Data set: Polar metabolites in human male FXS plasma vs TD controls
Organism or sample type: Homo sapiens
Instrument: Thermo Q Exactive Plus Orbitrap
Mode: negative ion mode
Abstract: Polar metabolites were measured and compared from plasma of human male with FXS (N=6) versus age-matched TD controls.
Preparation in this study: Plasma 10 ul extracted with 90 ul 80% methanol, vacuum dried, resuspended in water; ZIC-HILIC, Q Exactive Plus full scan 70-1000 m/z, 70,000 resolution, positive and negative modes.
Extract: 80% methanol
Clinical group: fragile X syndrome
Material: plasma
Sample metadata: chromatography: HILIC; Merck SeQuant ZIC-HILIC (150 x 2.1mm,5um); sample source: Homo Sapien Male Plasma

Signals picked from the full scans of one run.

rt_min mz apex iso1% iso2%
7.02 132.029 9.0e5 - -
7.02 75.007 7.8e5 - -
7.02 103.998 1.3e5 - -
7.02 109.028 8.8e4 - -
7.02 78.973 8.4e4 - -
7.02 195.905 8.1e4 - -
7.02 400.953 7.9e4 - -
7.02 99.044 7.6e4 - -
7.04 125.023 8.0e5 - -
7.04 167.012 3.0e5 - -
7.04 144.029 1.1e5 - -
7.04 172.051 1.0e5 - -
7.04 182.046 9.2e4 - -
7.04 170.081 7.8e4 - -
7.04 122.071 7.2e4 - -
7.04 189.041 6.7e4 - -
7.05 386.973 1.5e5 - -
7.07 308.996 1.4e5 - -
7.07 525.035 1.1e5 24 -
7.09 74.992 9.6e4 - -
7.09 94.950 8.5e4 - -
7.11 167.013 4.6e5 - -
7.11 239.003 3.6e5 - -
7.11 209.045 1.5e5 - -
7.11 166.998 1.3e5 - -
7.11 238.007 1.2e5 - -
7.11 335.067 1.1e5 - -
7.11 103.002 1.0e5 - -
7.11 173.092 9.9e4 - -
7.11 151.039 9.2e4 - -
7.11 136.990 8.7e4 - -
7.11 171.077 8.4e4 - -
7.11 379.013 7.2e4 - -
7.11 102.027 7.1e4 - -
7.11 126.055 6.9e4 - -
7.14 182.031 7.7e5 - -
7.14 166.012 7.1e5 - -
7.14 80.964 5.8e5 - -
7.14 303.059 5.2e5 10 -
7.14 181.000 5.1e5 - -
